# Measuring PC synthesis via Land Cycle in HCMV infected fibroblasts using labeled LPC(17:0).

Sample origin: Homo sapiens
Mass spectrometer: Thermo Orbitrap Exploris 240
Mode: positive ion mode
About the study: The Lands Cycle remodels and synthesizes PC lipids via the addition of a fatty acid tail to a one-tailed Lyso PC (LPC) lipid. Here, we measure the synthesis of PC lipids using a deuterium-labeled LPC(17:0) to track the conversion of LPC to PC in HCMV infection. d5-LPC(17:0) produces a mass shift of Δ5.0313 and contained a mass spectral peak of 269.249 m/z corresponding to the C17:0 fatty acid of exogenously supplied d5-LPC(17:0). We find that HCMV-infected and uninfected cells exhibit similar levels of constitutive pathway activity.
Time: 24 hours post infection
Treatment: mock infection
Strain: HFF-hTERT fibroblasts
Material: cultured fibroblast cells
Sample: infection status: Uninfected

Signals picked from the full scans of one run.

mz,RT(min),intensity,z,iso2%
345.1883,1.60,5.8e4,-,-
211.0941,1.60,5.6e4,-,-
226.9515,1.60,5.4e4,-,-
239.0890,1.60,5.4e4,-,-
318.9422,1.60,5.1e4,-,-
357.0879,1.62,1.2e5,-,-
201.0905,1.62,1.1e5,-,-
245.0973,1.62,1.1e5,-,-
216.9226,1.62,8.8e4,-,-
329.1934,1.62,8.6e4,-,-
244.1010,1.62,8.1e4,-,-
771.4948,1.62,6.1e4,-,-
370.2588,1.62,5.9e4,-,-
201.0245,1.62,5.1e4,-,-
428.6994,1.63,1.1e5,-,-
217.1070,1.63,6.1e4,-,-
267.0326,1.63,6.0e4,-,-
251.0890,1.63,5.7e4,-,-
500.6808,1.63,5.1e4,-,-
229.1046,1.65,1.7e5,-,-
317.1742,1.65,1.7e5,-,-
257.1359,1.65,9.8e4,-,-
413.2662,1.65,7.9e4,-,-
682.5881,1.65,5.9e4,-,-
744.5409,1.65,5.4e4,-,-
316.1778,1.65,4.9e4,-,-
367.1321,1.66,2.4e5,-,-
319.0330,1.66,9.1e4,-,-
241.1046,1.66,8.4e4,-,-
259.1323,1.66,6.2e4,-,-
276.9860,1.67,1.2e5,-,-
809.4604,1.67,8.4e4,-,-
792.4702,1.67,6.8e4,-,-
309.2271,1.69,4.1e5,-,-
281.0482,1.69,1.2e5,-,-
213.0245,1.69,1.2e5,-,-
233.0783,1.69,9.5e4,-,-
790.4732,1.69,8.6e4,-,-
798.4154,1.69,8.4e4,-,-
796.4185,1.69,7.9e4,-,-
483.2716,1.69,7.0e4,-,-
353.1165,1.69,6.3e4,-,-
794.4673,1.69,5.9e4,-,-
732.5150,1.69,5.2e4,-,-
255.1202,1.69,5.0e4,-,-
389.2510,1.70,2.0e5,1,-
386.2901,1.70,1.5e5,-,-
217.0194,1.70,1.2e5,-,-
225.1097,1.70,1.0e5,-,-
381.1673,1.70,6.0e4,-,-
239.1253,1.70,5.8e4,-,-
800.4127,1.70,5.7e4,-,-
227.1254,1.70,5.2e4,-,-
596.2001,1.71,5.1e5,-,-
235.0940,1.71,5.1e5,1,-
266.1726,1.71,4.5e5,1,-
252.1570,1.71,1.0e5,-,-
315.1777,1.71,8.6e4,-,-
385.2989,1.71,6.5e4,-,-
359.2045,1.71,5.9e4,-,-
367.2690,1.73,4.9e5,1,-
423.2142,1.73,7.3e4,-,-
382.2800,1.74,7.9e4,-,-
265.1409,1.74,7.2e4,-,-
245.0784,1.74,6.8e4,-,-
253.1046,1.74,5.7e4,-,-
384.2956,1.76,3.4e5,-,-
231.0350,1.76,2.8e5,-,-
597.2035,1.76,2.1e5,-,-
431.0948,1.76,1.1e5,-,-
342.1910,1.76,5.2e4,-,-
425.3109,1.77,1.2e5,1,-
226.1801,1.78,1.5e5,-,-
310.2305,1.78,9.2e4,-,-
412.2905,1.78,6.5e4,-,-
447.2928,1.78,6.1e4,-,-
333.0487,1.80,8.6e4,-,-
368.2643,1.80,7.1e4,-,-
223.1305,1.80,5.1e4,-,-
251.1253,1.81,7.4e4,-,-
337.1620,1.82,1.0e5,-,-
277.1796,1.82,5.3e4,-,-
435.2353,1.84,8.7e4,-,-
261.1096,1.85,1.3e5,-,-
440.2120,1.87,2.4e5,1,-
319.1514,1.87,1.7e5,-,-
361.1985,1.88,5.5e4,-,-
441.2247,1.89,1.6e5,-,-
327.1413,1.89,6.6e4,-,-
345.2035,1.89,5.2e4,-,-
243.0758,1.89,5.2e4,-,-
274.2740,1.91,2.1e5,-,-
299.1616,1.91,8.1e4,-,-
317.1358,1.91,6.3e4,-,-
254.2114,1.91,5.2e4,-,-
207.1743,1.91,5.0e4,-,-
311.1853,1.92,2.4e5,-,-
265.1797,1.92,1.4e5,-,-
333.1671,1.92,1.3e5,1,-
317.1721,1.92,1.2e5,-,-
